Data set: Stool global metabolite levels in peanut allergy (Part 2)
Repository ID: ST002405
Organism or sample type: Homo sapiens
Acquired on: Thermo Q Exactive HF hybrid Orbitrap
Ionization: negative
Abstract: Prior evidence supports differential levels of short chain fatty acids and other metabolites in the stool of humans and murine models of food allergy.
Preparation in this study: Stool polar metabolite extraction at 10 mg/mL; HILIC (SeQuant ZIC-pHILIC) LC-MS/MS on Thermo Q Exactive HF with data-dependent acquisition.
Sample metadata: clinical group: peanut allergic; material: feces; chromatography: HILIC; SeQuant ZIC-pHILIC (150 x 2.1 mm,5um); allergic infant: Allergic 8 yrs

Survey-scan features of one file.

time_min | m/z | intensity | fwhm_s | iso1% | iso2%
26.20 | 89.0080 | 9.1e4 | 21 | - | -
26.20 | 824.7245 | 5.3e4 | 32 | - | -
26.20 | 124.0008 | 4.5e4 | 8 | - | -
26.22 | 100.9660 | 9.1e4 | 7 | - | -
26.22 | 101.0024 | 6.7e4 | 8 | - | -
26.22 | 378.8857 | 4.8e4 | 46 | - | -
26.24 | 347.8855 | 1.8e5 | 41 | - | -
26.24 | 356.9040 | 5.2e4 | 98 | - | -
26.28 | 140.9774 | 1.3e5 | 32 | - | -
26.28 | 84.9896 | 8.4e4 | 40 | - | -
26.30 | 206.9494 | 1.2e5 | 29 | - | -
26.30 | 96.9872 | 1.0e5 | 25 | - | -
26.30 | 93.0002 | 7.7e4 | 26 | - | -
26.30 | 98.9658 | 4.3e4 | 16 | - | -
26.32 | 334.8960 | 2.1e5 | 100 | - | -
26.32 | 367.8814 | 1.3e5 | 36 | 9 | -
26.32 | 272.9217 | 1.1e5 | 97 | - | -
26.32 | 612.7965 | 9.6e4 | 41 | 10 | -
26.32 | 129.0549 | 6.2e4 | 26 | - | -
26.37 | 450.8411 | 5.5e4 | 34 | - | -
26.39 | 100.9664 | 8.8e4 | 30 | - | -
26.39 | 89.0084 | 8.6e4 | 19 | - | -
26.41 | 101.9799 | 5.9e4 | 32 | - | -
26.54 | 91.0389 | 8.1e4 | 80 | - | -
26.54 | 129.0549 | 6.1e4 | 16 | - | -
26.58 | 89.0383 | 8.7e4 | 14 | - | -
26.58 | 74.9896 | 6.8e4 | 269 | - | -
26.65 | 117.0185 | 5.2e4 | 22 | - | -
26.67 | 134.9604 | 1.5e5 | 65 | - | -
26.69 | 89.0385 | 8.4e4 | 21 | - | -
26.69 | 91.0388 | 7.5e4 | 5 | - | -
26.76 | 394.8507 | 9.4e4 | 38 | - | -
26.80 | 89.0390 | 7.2e4 | 9 | - | -
26.84 | 89.0081 | 8.2e4 | 6 | - | -
26.84 | 129.0550 | 5.2e4 | 18 | - | -
26.86 | 288.8866 | 7.0e4 | 37 | - | -
26.89 | 101.0234 | 4.5e4 | 30 | - | -
26.95 | 134.9604 | 1.5e5 | 9 | - | -
26.99 | 91.0388 | 8.0e4 | 14 | - | -
26.99 | 89.0390 | 5.1e4 | 10 | - | -
27.06 | 117.0185 | 4.6e4 | 14 | - | -
27.12 | 89.0385 | 8.6e4 | 18 | - | -
27.12 | 310.8777 | 4.8e4 | 14 | - | -
27.12 | 101.0233 | 4.7e4 | 44 | - | -
27.14 | 129.0550 | 4.8e4 | 10 | - | -
27.16 | 134.9604 | 1.5e5 | 22 | - | -
27.16 | 115.0755 | 1.2e5 | 53 | - | -
27.16 | 93.0003 | 8.5e4 | 66 | - | -
27.16 | 244.9055 | 6.1e4 | 12 | - | -
27.16 | 93.0178 | 5.0e4 | 36 | - | -
27.23 | 204.9129 | 2.0e5 | 20 | - | -
27.23 | 91.0388 | 8.0e4 | 13 | - | -
27.23 | 129.0549 | 5.8e4 | 11 | - | -
27.23 | 260.8795 | 5.2e4 | 22 | - | -
27.25 | 162.9393 | 5.3e4 | 24 | - | -
27.25 | 238.8885 | 4.7e4 | 20 | - | -
27.35 | 164.0707 | 4.4e4 | 15 | - | -
27.40 | 74.9666 | 8.1e4 | 5 | - | -
27.40 | 129.0548 | 5.0e4 | 10 | - | -
27.42 | 160.9107 | 1.3e5 | 6 | - | -
27.42 | 166.0534 | 8.4e4 | 8 | - | -
27.42 | 123.9796 | 5.6e4 | 8 | - | -
27.42 | 194.9488 | 5.1e4 | 17 | - | -
27.42 | 115.0392 | 4.4e4 | 15 | - | -
27.42 | 117.9538 | 4.4e4 | 14 | - | -
27.46 | 89.0083 | 9.5e4 | 22 | - | -
27.46 | 131.0705 | 6.0e4 | 14 | - | -
27.46 | 98.0238 | 4.9e4 | 17 | - | -
27.46 | 128.0345 | 4.4e4 | 17 | - | -
27.49 | 123.9797 | 8.8e4 | 15 | - | -
27.49 | 111.0190 | 6.8e4 | 17 | - | -
27.49 | 166.9357 | 4.4e4 | 21 | - | -
27.52 | 91.0389 | 6.4e4 | 15 | - | -
27.54 | 118.9628 | 1.0e5 | 24 | - | -
27.54 | 92.0207 | 8.1e4 | 30 | - | -
27.54 | 198.8554 | 7.9e4 | 12 | - | -
27.56 | 100.9636 | 2.5e5 | 34 | - | -
27.56 | 235.1701 | 5.4e4 | 10 | - | -
27.56 | 282.8667 | 5.3e4 | 22 | - | -
27.58 | 498.7744 | 2.5e5 | 20 | - | -
27.58 | 420.7998 | 2.2e5 | 27 | - | -
27.58 | 222.8849 | 1.9e5 | 37 | - | -
27.58 | 198.9557 | 1.3e5 | 22 | - | -
27.58 | 362.8598 | 1.2e5 | 25 | - | -
27.58 | 236.9273 | 1.0e5 | 11 | - | -
27.58 | 244.9317 | 8.6e4 | 19 | - | -
27.58 | 184.9287 | 8.0e4 | 50 | - | -
27.58 | 496.7113 | 7.7e4 | 15 | - | -
27.58 | 171.1385 | 6.9e4 | 146 | - | -
27.58 | 161.9566 | 5.9e4 | 23 | - | -
27.58 | 614.6395 | 5.6e4 | 5 | - | -
27.58 | 98.9658 | 5.0e4 | 9 | - | -
27.58 | 202.9010 | 5.0e4 | 21 | - | -
27.60 | 97.9828 | 2.5e5 | 14 | - | -
27.60 | 160.9108 | 2.4e5 | 6 | - | -
27.60 | 254.8626 | 2.3e5 | 36 | - | -
27.60 | 282.8874 | 2.3e5 | 35 | - | -
27.60 | 101.0598 | 1.0e5 | 22 | - | -
27.60 | 161.9441 | 9.9e4 | 30 | - | -
27.60 | 89.0383 | 9.8e4 | 10 | - | -
27.60 | 500.7724 | 8.7e4 | 17 | - | -
27.60 | 74.9895 | 8.0e4 | 21 | - | -
27.60 | 129.0548 | 7.4e4 | 30 | - | -
27.60 | 117.9539 | 7.1e4 | 10 | - | -
27.60 | 600.7292 | 7.0e4 | 6 | - | -
27.60 | 340.8134 | 6.9e4 | 23 | - | -
27.60 | 612.6419 | 6.3e4 | 14 | - | -
27.60 | 320.8226 | 4.7e4 | 18 | - | -
27.60 | 98.0236 | 4.6e4 | 27 | - | -
27.62 | 382.8438 | 1.1e5 | 33 | - | -
27.62 | 115.9747 | 1.0e5 | 19 | - | -
27.62 | 458.7558 | 7.4e4 | 21 | - | -
27.62 | 514.6834 | 7.3e4 | 18 | - | -
27.62 | 172.9253 | 6.7e4 | 27 | - | -
27.62 | 674.6422 | 6.2e4 | 18 | - | -
27.62 | 432.7377 | 6.0e4 | 12 | - | -
27.62 | 138.9907 | 5.6e4 | 24 | - | -
27.62 | 736.6423 | 4.3e4 | 15 | - | -
27.64 | 144.9537 | 3.1e5 | 32 | - | -
27.64 | 474.7299 | 2.2e5 | 16 | - | -
27.64 | 430.7396 | 1.5e5 | 18 | - | -
27.64 | 218.9137 | 1.4e5 | 25 | - | -
27.64 | 598.7302 | 1.3e5 | 12 | - | -
27.64 | 74.9667 | 1.3e5 | 22 | - | -
27.64 | 512.6852 | 1.2e5 | 23 | - | -
27.64 | 244.9102 | 8.3e4 | 24 | - | -
27.64 | 414.7656 | 7.8e4 | 27 | - | -
27.64 | 422.7978 | 7.5e4 | 22 | - | -
27.64 | 179.9290 | 6.5e4 | 21 | - | -
27.64 | 75.0076 | 6.2e4 | 9 | - | -
27.66 | 144.9539 | 3.2e5 | 20 | - | -
27.66 | 116.9357 | 3.0e5 | 7 | - | -
27.66 | 182.9099 | 2.6e5 | 25 | - | -
27.66 | 358.7994 | 1.9e5 | 27 | - | -
27.66 | 200.9413 | 1.9e5 | 48 | - | -
27.66 | 159.9648 | 1.6e5 | 21 | - | -
27.66 | 198.8536 | 1.3e5 | 12 | - | -
27.66 | 240.8570 | 1.2e5 | 14 | - | -
27.66 | 139.9447 | 1.1e5 | 12 | - | -
27.66 | 123.9798 | 1.0e5 | 10 | - | -
27.66 | 476.7276 | 9.8e4 | 16 | - | -
27.66 | 638.6841 | 8.2e4 | 14 | - | -
27.66 | 95.9677 | 6.9e4 | 10 | - | -
27.66 | 145.9489 | 6.7e4 | 16 | - | -
27.66 | 238.8765 | 6.4e4 | 17 | - | -
27.66 | 399.8209 | 5.4e4 | 10 | - | -
27.66 | 154.8795 | 5.2e4 | 9 | - | -
27.66 | 72.9573 | 5.2e4 | 21 | - | -
27.66 | 698.6866 | 4.9e4 | 10 | - | -
27.66 | 216.9065 | 4.7e4 | 33 | - | -
27.68 | 536.7300 | 3.0e5 | 17 | - | -
27.68 | 116.9810 | 2.8e5 | 7 | - | -
27.68 | 400.8156 | 2.7e5 | 23 | 6 | 11
27.68 | 636.6866 | 1.4e5 | 16 | - | -
27.68 | 117.9619 | 1.3e5 | 17 | - | -
27.68 | 322.8415 | 9.8e4 | 30 | - | -
27.68 | 256.8697 | 9.7e4 | 27 | - | -
27.68 | 520.7562 | 8.7e4 | 19 | - | -
27.68 | 574.6857 | 7.1e4 | 15 | - | -
27.68 | 278.8517 | 6.6e4 | 32 | - | -
27.68 | 210.8814 | 5.6e4 | 16 | - | -
27.68 | 174.9853 | 5.4e4 | 7 | - | -
27.68 | 165.0401 | 4.5e4 | 12 | - | -
27.70 | 538.7278 | 1.2e5 | 17 | - | -
27.70 | 96.9880 | 6.1e4 | 18 | - | -
27.70 | 676.6411 | 5.1e4 | 14 | - | -
27.72 | 160.9855 | 3.0e5 | 10 | - | -
27.72 | 199.9082 | 1.7e5 | 27 | - | -
27.72 | 140.9782 | 1.6e5 | 26 | - | -
27.72 | 89.0385 | 9.4e4 | 11 | - | -
27.72 | 111.0191 | 7.5e4 | 33 | - | -
27.72 | 183.9647 | 7.3e4 | 26 | - | -
27.72 | 123.9798 | 6.9e4 | 15 | - | -
27.72 | 184.9291 | 6.0e4 | 23 | - | -
27.72 | 437.7772 | 5.8e4 | 6 | - | -
27.72 | 440.7700 | 5.1e4 | 16 | - | -
27.74 | 100.9637 | 2.2e5 | 8 | - | -
27.74 | 72.9798 | 4.9e4 | 23 | - | -
27.76 | 115.0756 | 1.1e5 | 69 | - | -
27.76 | 90.0268 | 8.9e4 | 10 | - | -
27.76 | 620.7120 | 4.3e4 | 7 | - | -
27.78 | 97.9828 | 1.9e5 | 13 | - | -
27.80 | 140.9782 | 1.5e5 | 8 | - | -
27.84 | 116.9359 | 2.4e5 | 16 | - | -
27.84 | 244.9314 | 1.0e5 | 48 | - | -
27.84 | 89.0081 | 9.2e4 | 22 | - | -
27.84 | 198.8551 | 8.6e4 | 11 | - | -
27.84 | 139.9452 | 8.2e4 | 8 | - | -
27.84 | 93.0002 | 7.3e4 | 19 | - | -
27.84 | 95.9678 | 5.8e4 | 16 | - | -
27.84 | 87.0078 | 5.6e4 | 10 | - | -
27.84 | 638.6839 | 5.6e4 | 5 | - | -
27.86 | 117.9540 | 6.1e4 | 23 | - | -
27.88 | 117.9621 | 7.4e4 | 13 | - | -
27.90 | 91.0389 | 7.3e4 | 22 | - | -
27.90 | 93.0178 | 5.2e4 | 17 | - | -
27.90 | 145.0976 | 4.6e4 | 10 | - | -
27.93 | 101.0234 | 5.1e4 | 57 | - | -
27.99 | 89.0383 | 9.3e4 | 15 | - | -
27.99 | 95.9792 | 5.2e4 | 41 | - | -
